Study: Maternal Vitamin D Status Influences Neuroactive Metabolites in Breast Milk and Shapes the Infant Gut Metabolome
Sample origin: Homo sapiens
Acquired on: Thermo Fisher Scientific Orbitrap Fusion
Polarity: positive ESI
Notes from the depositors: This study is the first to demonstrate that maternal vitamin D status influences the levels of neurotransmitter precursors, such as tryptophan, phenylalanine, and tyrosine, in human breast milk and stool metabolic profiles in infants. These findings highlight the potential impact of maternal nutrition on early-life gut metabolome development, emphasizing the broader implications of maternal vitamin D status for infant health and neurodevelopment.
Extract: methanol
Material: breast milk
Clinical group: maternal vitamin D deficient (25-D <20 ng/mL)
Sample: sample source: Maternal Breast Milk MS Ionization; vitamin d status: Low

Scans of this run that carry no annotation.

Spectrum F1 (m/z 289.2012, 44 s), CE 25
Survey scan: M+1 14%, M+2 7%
171.0139:100 202.0777:44 153.0032:32 239.1126:25 155.0188:25 227.2009:19 150.9284:16 221.1027:14 264.0453:14 253.8871:13 150.9074:12 269.7417:11 150.9187:11

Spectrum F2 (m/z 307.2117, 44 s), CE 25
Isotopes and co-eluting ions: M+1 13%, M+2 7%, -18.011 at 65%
171.0139:100 239.1128:50 307.2117:49 155.0191:17 223.1179:8 172.0136:7 240.1140:6

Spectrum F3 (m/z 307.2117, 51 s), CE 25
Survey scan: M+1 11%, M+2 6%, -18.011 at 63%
171.0140:100 307.2117:48 239.1128:39 153.0034:28 221.1024:21 289.2012:21 155.0191:19 223.1179:11 172.0136:6 240.1140:4 137.0085:4 290.2026:4

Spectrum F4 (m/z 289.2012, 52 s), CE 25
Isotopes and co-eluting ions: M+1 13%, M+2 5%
171.0140:100 202.0777:50 227.2007:28 153.0030:17 155.0190:17 239.1135:16 200.0576:12 221.1028:12 259.8345:11 81.0422:11

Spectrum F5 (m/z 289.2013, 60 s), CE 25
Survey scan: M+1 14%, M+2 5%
171.0139:100 202.0777:61 227.2001:30 239.1122:26 155.0193:24 71.0279:17 171.1382:17 153.0036:16 233.9363:16 147.8834:15 196.8806:15 258.8909:14 68.9714:14 137.8529:14

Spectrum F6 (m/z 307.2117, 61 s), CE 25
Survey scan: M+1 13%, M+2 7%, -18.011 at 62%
171.0140:100 307.2117:49 239.1128:47 155.0190:16 223.1180:8 172.0136:7 240.1142:6

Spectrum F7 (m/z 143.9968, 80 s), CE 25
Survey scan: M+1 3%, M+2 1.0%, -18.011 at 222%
84.9597:100 102.9702:27 120.9807:7 56.9648:7 102.0218:6 98.0600:6

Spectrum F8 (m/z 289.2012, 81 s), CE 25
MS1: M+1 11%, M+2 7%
171.0140:100 202.0777:42 239.1131:26 227.2006:20 155.0191:14 57.0700:14 190.9570:12 262.0112:11

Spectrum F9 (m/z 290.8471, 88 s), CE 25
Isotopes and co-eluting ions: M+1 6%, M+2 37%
122.9244:100 202.0777:37 206.8849:11 247.2688:11 171.0142:9 74.0106:9

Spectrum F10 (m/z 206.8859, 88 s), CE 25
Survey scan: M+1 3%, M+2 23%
202.0777:100 122.9244:70 116.0528:51 150.9430:28 56.9367:24

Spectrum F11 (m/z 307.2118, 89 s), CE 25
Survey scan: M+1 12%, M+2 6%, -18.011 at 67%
171.0140:100 307.2117:42 239.1129:41 153.0034:30 221.1023:23 289.2014:20 155.0191:18 223.1180:11 172.0137:8 240.1140:6 137.0086:5 290.2033:4

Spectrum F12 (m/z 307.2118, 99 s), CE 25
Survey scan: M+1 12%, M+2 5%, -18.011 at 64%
171.0140:100 307.2118:42 239.1129:39 153.0034:30 221.1024:21 289.2014:19 155.0191:19 223.1181:11 172.0136:8 240.1141:5 137.0086:5 290.2030:4

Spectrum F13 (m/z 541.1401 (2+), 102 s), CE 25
370.0833:100 371.0841:47 397.0427:34 370.5847:29 145.0495:20 379.0321:17 277.0006:16 163.0601:15 337.0217:15 361.0783:15 619.1149:11 369.5854:10 325.1136:9 362.0788:9

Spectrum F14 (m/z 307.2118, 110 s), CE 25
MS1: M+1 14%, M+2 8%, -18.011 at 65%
171.0140:100 307.2117:56 239.1128:49 155.0191:17 223.1180:9 172.0136:8 240.1140:6 153.0036:3

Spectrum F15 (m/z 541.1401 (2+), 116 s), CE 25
370.0835:100 371.0840:52 370.5850:32 397.0428:30 361.0783:27 163.0602:17 145.0496:15 379.0322:15 619.1169:13 277.0009:11 369.5854:11 271.0464:9 352.0728:9 337.0219:9

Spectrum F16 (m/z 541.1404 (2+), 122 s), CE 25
370.0835:100 371.0840:77 397.0427:35 370.5850:33 361.0780:28 145.0495:20 277.0006:19 379.0325:18 163.0601:15 369.5855:15 337.0219:13 271.0461:13 127.0389:11 362.0790:11

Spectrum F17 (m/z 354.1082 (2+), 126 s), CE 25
354.1085:100 345.1032:42 202.0777:38 305.0723:32 264.0767:32 183.0497:28 255.0713:26 263.0609:26 365.0929:26 97.0283:22 174.0445:21 345.6037:20 347.0819:19 85.0283:19

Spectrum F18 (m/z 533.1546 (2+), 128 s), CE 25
362.0972:100 362.5989:30 353.0919:11 363.0994:8 202.0777:6 353.5938:5 272.0656:4 281.0713:4

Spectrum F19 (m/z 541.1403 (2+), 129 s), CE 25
370.0833:100 371.0839:81 397.0428:36 370.5848:32 361.0781:29 277.0005:21 379.0323:17 163.0601:15 145.0496:15 369.5852:14 399.0434:12 337.0217:12 362.0788:10 619.1164:10

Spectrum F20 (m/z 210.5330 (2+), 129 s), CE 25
97.0283:100 234.9899:71 198.9689:57 199.0247:27 202.0777:26 186.9689:26 174.9689:19 191.0389:18 179.0927:17 132.9583:17 216.9796:16 85.0284:15 109.1012:14 127.0391:13

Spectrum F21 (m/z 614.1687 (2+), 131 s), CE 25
443.1135:100 444.1138:61 443.6155:48 370.0839:35 202.0777:30 397.0443:28 442.6160:24 145.0493:22 277.0005:20 371.0842:17 280.0529:15 434.1071:14 163.0602:14 456.0572:14

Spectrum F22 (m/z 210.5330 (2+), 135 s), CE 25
97.0284:100 198.9689:56 234.9898:52 202.0777:48 85.0284:33 132.9583:31 186.9691:30 216.9791:21 173.5458:21 151.1113:19 127.0389:19 199.0250:18 193.1225:17 142.0607:16

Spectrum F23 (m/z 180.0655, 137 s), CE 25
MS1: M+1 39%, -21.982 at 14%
108.0443:100 152.0705:81 180.0653:42 134.0600:40 106.0651:25 137.0822:11 80.0496:9 117.9795:8 79.0544:8 116.9720:5 162.0913:5 122.0599:5 94.0651:4 167.0555:3

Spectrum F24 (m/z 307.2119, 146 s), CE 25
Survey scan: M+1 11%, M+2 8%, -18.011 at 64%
171.0139:100 307.2118:49 239.1129:48 155.0190:16 223.1180:8 172.0136:7 240.1141:6

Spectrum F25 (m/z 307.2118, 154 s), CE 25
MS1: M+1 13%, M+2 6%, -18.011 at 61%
171.0139:100 307.2117:56 239.1128:49 155.0191:18 223.1181:9 172.0137:7 240.1141:6

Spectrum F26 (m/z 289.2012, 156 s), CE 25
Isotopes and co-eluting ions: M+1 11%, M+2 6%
171.0139:100 239.1128:38 202.0777:32 227.2009:19 155.0189:14 176.9590:12 97.0281:10 179.0150:10 194.2167:9 139.0060:9 85.9999:9 71.0640:8 58.8974:8 67.9884:8

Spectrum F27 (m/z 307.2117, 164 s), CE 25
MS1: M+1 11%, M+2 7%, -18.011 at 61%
171.0139:100 307.2118:53 239.1129:42 153.0034:27 221.1024:22 155.0190:19 289.2014:19 223.1180:14 172.0136:8 240.1144:5 137.0085:5 290.2032:4

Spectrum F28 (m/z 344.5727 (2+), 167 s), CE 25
292.1030:100 274.0924:84 277.0009:80 379.0331:41 202.0777:38 173.5484:34 279.0016:27 234.9900:22 397.0432:21 174.9691:20 167.0339:19 173.5399:19 198.9683:18 145.0492:16

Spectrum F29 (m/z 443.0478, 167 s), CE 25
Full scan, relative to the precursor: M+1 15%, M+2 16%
277.0005:100 397.0425:68 337.0216:18 174.9689:13 278.0032:11 398.0457:10 198.9689:9 289.0002:9 275.9924:8 233.9821:8 202.0777:7 210.9688:6 396.0342:5 443.0482:4

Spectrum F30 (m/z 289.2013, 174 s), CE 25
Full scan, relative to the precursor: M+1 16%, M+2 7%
171.0140:100 202.0777:46 239.1131:32 153.0033:30 139.0060:27 141.0026:23 227.2005:23 176.9584:19 155.0191:17 121.1449:16 173.1278:12 71.0855:11

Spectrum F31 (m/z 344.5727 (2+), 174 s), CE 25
277.0007:100 274.0924:88 292.1031:83 379.0331:53 279.0017:26 202.0777:25 121.0283:22 234.9895:20 301.0012:17 126.0548:17 198.9687:17 167.0341:17 210.9685:16 214.0713:16

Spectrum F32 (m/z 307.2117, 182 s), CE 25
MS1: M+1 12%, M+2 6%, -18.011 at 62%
171.0140:100 239.1128:46 307.2117:45 155.0190:17 223.1180:9 172.0136:6 240.1143:5

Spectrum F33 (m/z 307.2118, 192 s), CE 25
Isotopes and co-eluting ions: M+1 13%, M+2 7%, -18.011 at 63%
171.0139:100 307.2118:45 239.1129:43 155.0190:18 172.0137:8 223.1180:8 240.1144:5 153.0033:3

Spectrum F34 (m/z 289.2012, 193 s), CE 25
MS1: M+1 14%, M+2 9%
171.0139:100 202.0777:49 239.1127:31 153.0034:26 150.9381:21 221.1028:18 118.8641:18 227.2008:17 57.0699:16 150.9152:13 110.0919:13 150.9495:12 61.0120:12

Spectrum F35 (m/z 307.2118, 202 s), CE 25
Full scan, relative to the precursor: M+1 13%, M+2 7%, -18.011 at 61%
171.0139:100 307.2117:47 239.1128:46 155.0191:18 223.1179:9 172.0136:8 240.1139:7 153.0034:3

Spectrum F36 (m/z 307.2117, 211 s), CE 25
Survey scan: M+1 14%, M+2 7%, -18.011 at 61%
171.0140:100 307.2117:54 239.1128:46 153.0034:29 289.2012:24 221.1023:23 155.0190:19 223.1179:13 172.0137:8 240.1136:5 290.2032:5 137.0086:4

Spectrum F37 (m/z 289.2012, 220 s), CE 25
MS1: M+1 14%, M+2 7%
171.0139:100 202.0777:40 227.2000:25 239.1129:24 155.0190:21 174.9616:15 189.8058:12 154.0316:12 88.9061:11 82.0140:11 77.9646:11

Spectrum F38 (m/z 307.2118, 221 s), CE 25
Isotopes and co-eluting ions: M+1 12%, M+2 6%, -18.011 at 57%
171.0140:100 307.2119:53 239.1129:51 155.0191:17 223.1181:9 172.0136:8 240.1140:6 153.0033:4

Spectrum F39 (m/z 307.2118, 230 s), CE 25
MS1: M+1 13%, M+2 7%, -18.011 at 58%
171.0139:100 307.2117:46 239.1128:41 153.0034:30 221.1023:21 289.2014:21 155.0190:19 223.1180:13 172.0135:8 240.1142:5 137.0085:4 290.2029:4

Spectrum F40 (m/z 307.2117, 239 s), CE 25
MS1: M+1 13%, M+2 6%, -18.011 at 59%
171.0139:100 307.2117:52 239.1128:46 155.0191:17 223.1180:9 172.0136:8 240.1140:6 153.0035:3

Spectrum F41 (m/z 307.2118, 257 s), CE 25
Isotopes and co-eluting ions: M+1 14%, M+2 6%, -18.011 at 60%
171.0139:100 307.2118:51 239.1129:44 155.0191:16 223.1180:9 172.0137:7 240.1142:7

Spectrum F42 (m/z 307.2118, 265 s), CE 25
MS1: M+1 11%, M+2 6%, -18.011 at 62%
171.0139:100 307.2117:53 239.1128:50 155.0191:17 223.1178:9 172.0138:7 240.1140:6

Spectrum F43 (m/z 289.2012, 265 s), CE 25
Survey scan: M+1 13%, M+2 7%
171.0140:100 202.0777:44 153.0033:30 227.2007:21 239.1132:20 155.0191:18 223.1186:14 176.9585:13 139.0056:13 71.0856:12 221.1020:11 258.7631:11 150.9396:11 83.0335:11

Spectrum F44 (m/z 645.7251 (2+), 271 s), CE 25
274.0923:100 292.1029:40 204.0867:37 366.1397:17 275.0960:13 167.0339:12 197.0445:8 202.0777:8 495.1808:7 256.0816:6 186.0763:6 126.0551:6 232.0817:5 179.0336:5

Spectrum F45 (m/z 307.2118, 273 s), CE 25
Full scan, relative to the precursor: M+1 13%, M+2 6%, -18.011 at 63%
171.0139:100 307.2118:52 239.1129:51 155.0191:18 223.1180:9 172.0137:7 240.1142:6

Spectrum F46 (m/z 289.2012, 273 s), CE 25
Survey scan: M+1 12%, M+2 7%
171.0140:100 202.0777:42 227.2009:27 153.0032:17 150.9340:15 239.1137:13 213.7698:11 150.9685:11

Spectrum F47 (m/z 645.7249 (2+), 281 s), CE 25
274.0923:100 204.0867:42 292.1030:39 495.1830:22 366.1397:21 167.0338:12 275.0957:10 197.0445:10 256.0817:8 657.2343:7 186.0759:7 126.0549:5 202.0777:5 179.0338:5

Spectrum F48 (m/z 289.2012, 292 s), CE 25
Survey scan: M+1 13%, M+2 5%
171.0140:100 202.0777:55 239.1132:21 155.0189:18 227.1998:18 139.0059:16 153.0036:16 130.1206:14 251.0425:13 174.9622:13 154.0071:13 88.8919:13 100.8945:12 153.8946:11

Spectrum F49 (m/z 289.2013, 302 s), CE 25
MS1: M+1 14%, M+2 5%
171.0138:100 202.0777:47 153.0033:30 239.1128:21 155.0193:20 227.2014:18 270.0549:13 57.0698:12 141.0029:12 62.0229:12 275.2443:12 149.1570:11 260.1763:10 227.1510:10

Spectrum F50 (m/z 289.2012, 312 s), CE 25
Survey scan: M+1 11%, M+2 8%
171.0139:100 239.1128:33 202.0777:32 57.0700:11 172.0141:10 227.2005:9 214.7884:9 92.0043:8 137.9087:8 102.0455:8

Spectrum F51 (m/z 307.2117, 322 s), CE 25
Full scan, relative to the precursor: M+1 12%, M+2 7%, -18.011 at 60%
171.0140:100 307.2117:43 239.1128:39 153.0034:28 221.1024:21 155.0191:20 289.2013:19 223.1181:13 172.0136:8 240.1140:5 137.0085:5 290.2036:4

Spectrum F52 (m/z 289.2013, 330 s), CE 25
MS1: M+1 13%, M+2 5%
171.0139:100 202.0777:48 155.0189:26 227.1999:23 153.0032:21 239.1125:20 150.9601:16 141.0028:15 139.0059:15 248.7738:14 272.1734:13 221.1024:13 206.9176:13 278.1362:12

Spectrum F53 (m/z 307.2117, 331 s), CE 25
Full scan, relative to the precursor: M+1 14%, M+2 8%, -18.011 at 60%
171.0139:100 239.1129:48 307.2118:47 155.0191:15 172.0136:8 223.1180:7 240.1139:6

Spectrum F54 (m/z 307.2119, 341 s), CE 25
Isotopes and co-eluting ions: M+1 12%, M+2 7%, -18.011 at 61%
171.0139:100 307.2116:51 239.1128:38 153.0034:28 221.1022:21 289.2013:19 155.0191:18 223.1180:12 172.0136:9 290.2030:5 240.1138:5 137.0086:4

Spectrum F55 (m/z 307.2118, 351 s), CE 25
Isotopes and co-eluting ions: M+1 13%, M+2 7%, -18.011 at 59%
171.0139:100 307.2117:52 239.1128:46 155.0190:16 172.0137:10 223.1179:9 240.1144:6 153.0034:3

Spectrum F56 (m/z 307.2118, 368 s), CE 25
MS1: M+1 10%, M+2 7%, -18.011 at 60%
171.0140:100 239.1129:49 307.2117:48 155.0190:17 223.1180:10 172.0137:7 240.1144:6 153.0035:4

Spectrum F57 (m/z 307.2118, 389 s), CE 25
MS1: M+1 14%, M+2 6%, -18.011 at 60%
171.0140:100 239.1129:46 307.2117:43 155.0191:17 223.1179:10 172.0138:7 240.1143:6

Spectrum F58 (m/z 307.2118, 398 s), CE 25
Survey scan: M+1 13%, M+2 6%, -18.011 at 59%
171.0140:100 307.2117:48 239.1129:41 153.0034:32 289.2013:22 221.1023:21 155.0190:20 223.1180:13 172.0138:9 240.1142:6 290.2032:5 137.0087:4

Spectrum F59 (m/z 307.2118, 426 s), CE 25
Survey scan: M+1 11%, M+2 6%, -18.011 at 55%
171.0139:100 307.2117:50 239.1128:49 155.0190:18 223.1180:9 172.0138:8 240.1138:6

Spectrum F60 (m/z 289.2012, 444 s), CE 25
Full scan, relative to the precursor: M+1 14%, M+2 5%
171.0139:100 202.0777:52 153.0034:30 239.1132:22 150.9392:19 221.1028:16 150.9329:14 165.0260:13

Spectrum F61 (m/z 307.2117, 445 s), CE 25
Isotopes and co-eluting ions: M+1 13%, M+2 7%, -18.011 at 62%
171.0140:100 307.2118:44 239.1129:40 155.0191:18 223.1179:8 172.0137:7 240.1140:6 153.0033:3

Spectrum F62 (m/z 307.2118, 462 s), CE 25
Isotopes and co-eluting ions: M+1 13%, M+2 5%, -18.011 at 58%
171.0139:100 307.2117:56 239.1128:52 155.0191:16 223.1180:10 172.0136:8 240.1136:6 153.0034:4

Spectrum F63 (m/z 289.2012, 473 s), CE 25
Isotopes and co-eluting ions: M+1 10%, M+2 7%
171.0139:100 202.0777:47 239.1132:41 227.2002:26 155.0189:17 172.0138:17 57.0700:15 176.1079:14 145.1485:13 204.2392:13 107.1283:13 99.9032:12

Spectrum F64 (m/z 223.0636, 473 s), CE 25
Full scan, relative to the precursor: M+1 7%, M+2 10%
223.0636:100 138.0549:41 202.0777:40 194.1175:36 148.1121:27 113.9638:27 110.0602:24 209.0119:20 82.0653:20 149.0236:20 141.9590:17 113.0598:15 159.9688:14

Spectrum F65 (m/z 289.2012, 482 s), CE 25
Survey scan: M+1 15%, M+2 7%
171.0140:100 202.0777:54 227.2002:29 239.1119:29 155.0190:18 248.0048:14 120.0756:14 60.0149:14 60.0361:14

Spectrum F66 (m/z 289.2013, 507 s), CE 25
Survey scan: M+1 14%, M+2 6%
171.0140:100 202.0777:46 153.0032:26 150.9379:16 227.2003:16 70.0847:12 57.9264:12 153.1097:12 141.0807:11

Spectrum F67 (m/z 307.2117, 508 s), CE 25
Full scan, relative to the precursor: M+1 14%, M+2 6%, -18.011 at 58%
171.0139:100 307.2116:50 239.1128:43 153.0033:28 221.1023:23 289.2011:22 155.0190:19 223.1179:12 172.0136:9 240.1138:6 137.0084:4 290.2026:4

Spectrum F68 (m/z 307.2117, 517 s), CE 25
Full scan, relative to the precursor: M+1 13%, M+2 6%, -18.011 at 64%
171.0139:100 307.2117:44 239.1129:39 153.0034:28 221.1024:19 155.0190:19 289.2013:18 223.1182:11 172.0137:7 290.2031:5 137.0086:4 240.1137:4

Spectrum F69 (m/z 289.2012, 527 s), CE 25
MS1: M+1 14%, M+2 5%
171.0140:100 202.0777:57 227.2007:33 239.1126:29 155.0188:28 153.0032:24 150.9357:20 151.8271:17 71.0855:17 179.0487:16 268.8308:15

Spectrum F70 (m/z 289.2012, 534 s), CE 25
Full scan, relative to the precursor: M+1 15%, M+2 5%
171.0140:100 202.0777:63 227.2005:33 239.1127:30 153.0031:23 95.9851:15 77.0243:15

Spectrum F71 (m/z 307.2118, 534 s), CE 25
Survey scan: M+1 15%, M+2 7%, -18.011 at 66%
171.0140:100 307.2118:50 239.1128:48 155.0191:16 223.1179:8 172.0136:7 240.1144:6

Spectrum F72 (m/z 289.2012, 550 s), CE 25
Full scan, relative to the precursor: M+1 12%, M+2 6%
171.0140:100 202.0777:83 153.0036:52 227.2010:44 150.9303:40 150.9420:34 155.0188:31 150.9095:23 165.8752:23 184.1939:20 74.0478:19

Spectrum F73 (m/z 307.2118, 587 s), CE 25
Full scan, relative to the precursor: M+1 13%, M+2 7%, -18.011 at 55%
171.0139:100 307.2118:55 239.1128:52 155.0190:16 223.1180:11 172.0136:7 240.1140:6 202.0777:4

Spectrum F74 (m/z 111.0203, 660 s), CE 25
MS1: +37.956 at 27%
87.0041:100 88.0043:66 77.9988:25 97.0095:18 90.9477:14 72.9371:8 108.9583:6 96.0093:5 102.9561:3

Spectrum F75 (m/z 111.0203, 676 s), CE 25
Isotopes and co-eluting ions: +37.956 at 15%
87.0041:100 88.0042:75 77.9988:24 97.0095:20 90.9477:14 72.9371:8 108.9583:8 96.0093:6 78.9988:3

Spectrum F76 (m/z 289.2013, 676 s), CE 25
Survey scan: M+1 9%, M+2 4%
202.0777:100 171.0142:64 221.8292:34 150.9159:30 282.8964:29 150.9485:28 188.8073:28 144.9904:28 280.2583:27 150.9394:27 88.1058:26 136.9960:26 275.0447:26 111.8999:25

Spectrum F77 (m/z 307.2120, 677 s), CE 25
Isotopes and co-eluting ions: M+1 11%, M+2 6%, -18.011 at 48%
171.0140:100 307.2119:41 239.1130:39 153.0034:31 221.1023:21 289.2012:20 155.0191:19 223.1181:9 172.0137:8 202.0777:6 240.1143:6

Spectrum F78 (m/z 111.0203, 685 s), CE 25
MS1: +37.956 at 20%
87.0040:100 97.0095:80 96.0093:51 106.0147:19 90.9477:16 72.9371:10 108.9582:9 88.0042:8

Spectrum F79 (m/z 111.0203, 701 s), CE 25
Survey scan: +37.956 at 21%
87.0041:100 88.0043:73 77.9988:30 97.0095:23 90.9477:12 72.9372:7 108.9583:7 96.0093:6 78.9989:3

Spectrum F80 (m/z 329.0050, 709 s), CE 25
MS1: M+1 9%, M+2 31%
98.9841:100 171.0140:20 174.9921:19 176.9891:11 307.2121:11 202.0777:9 239.1131:9 153.0032:7 289.2021:6 250.9999:5 252.9970:4 133.0859:4 283.1754:4 155.0188:4

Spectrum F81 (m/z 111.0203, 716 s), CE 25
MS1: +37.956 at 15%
87.0040:100 88.0043:68 77.9988:27 97.0095:19 90.9477:14 72.9371:8 108.9583:6 96.0093:6

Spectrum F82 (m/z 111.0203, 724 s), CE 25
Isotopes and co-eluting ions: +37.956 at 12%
87.0040:100 88.0043:66 77.9988:31 97.0095:19 90.9477:13 72.9372:9 108.9583:7 96.0093:5 78.9990:4 99.9479:3

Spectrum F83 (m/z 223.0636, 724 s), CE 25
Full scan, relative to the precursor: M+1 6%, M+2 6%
113.9637:100 141.9585:71 223.0636:44 159.9692:44 200.9723:42 155.9747:38 177.9563:26 202.0777:24 131.9744:18 156.9824:13 114.9483:11 132.9588:11 137.9642:10 150.9323:10

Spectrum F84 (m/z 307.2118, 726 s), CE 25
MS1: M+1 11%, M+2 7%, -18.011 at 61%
171.0140:100 307.2117:45 239.1128:35 153.0034:28 221.1025:22 155.0191:17 289.2013:16 202.0777:9 172.0136:9 223.1182:8 150.9341:4 240.1127:4 290.2022:4 150.9407:3

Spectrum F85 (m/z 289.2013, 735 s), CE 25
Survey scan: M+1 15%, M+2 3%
202.0777:100 171.0139:57 227.2009:49 150.9320:36 150.9530:30 71.0860:29 130.9869:25 150.9108:23 150.9425:23

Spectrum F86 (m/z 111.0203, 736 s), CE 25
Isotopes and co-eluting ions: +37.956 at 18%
87.0040:100 88.0042:64 77.9988:31 97.0095:15 90.9477:13 108.9582:8 72.9371:7 96.0093:7 69.0699:5

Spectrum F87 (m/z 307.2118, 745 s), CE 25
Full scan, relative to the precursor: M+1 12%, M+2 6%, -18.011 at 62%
171.0139:100 307.2118:52 239.1129:44 155.0190:16 202.0777:9 223.1177:8 172.0136:7 240.1156:6 194.0300:5

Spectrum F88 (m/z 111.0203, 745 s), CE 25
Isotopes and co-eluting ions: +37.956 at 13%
87.0040:100 88.0042:70 77.9988:36 97.0095:18 90.9477:16 72.9372:10 108.9582:6 96.0093:6 78.9990:3

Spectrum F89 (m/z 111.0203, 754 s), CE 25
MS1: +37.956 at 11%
87.0041:100 88.0043:59 77.9988:27 97.0095:15 90.9477:14 72.9371:8 108.9583:6 96.0094:5

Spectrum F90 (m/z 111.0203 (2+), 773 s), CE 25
87.0041:100 113.9636:70 88.0043:61 115.9640:27 77.9988:26 131.9742:26 99.5121:20 98.5120:18 97.0095:17 133.9746:11 90.9477:8 116.9718:8 89.5067:7 87.5056:6

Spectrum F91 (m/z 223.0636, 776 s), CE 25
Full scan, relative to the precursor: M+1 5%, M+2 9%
177.1273:100 178.1307:24 113.9637:19 159.9692:19 155.9748:13 131.9742:12 200.9725:11 141.9587:10 223.0636:10 177.9564:9 202.0777:7 132.9588:6 119.0856:6 137.0962:5
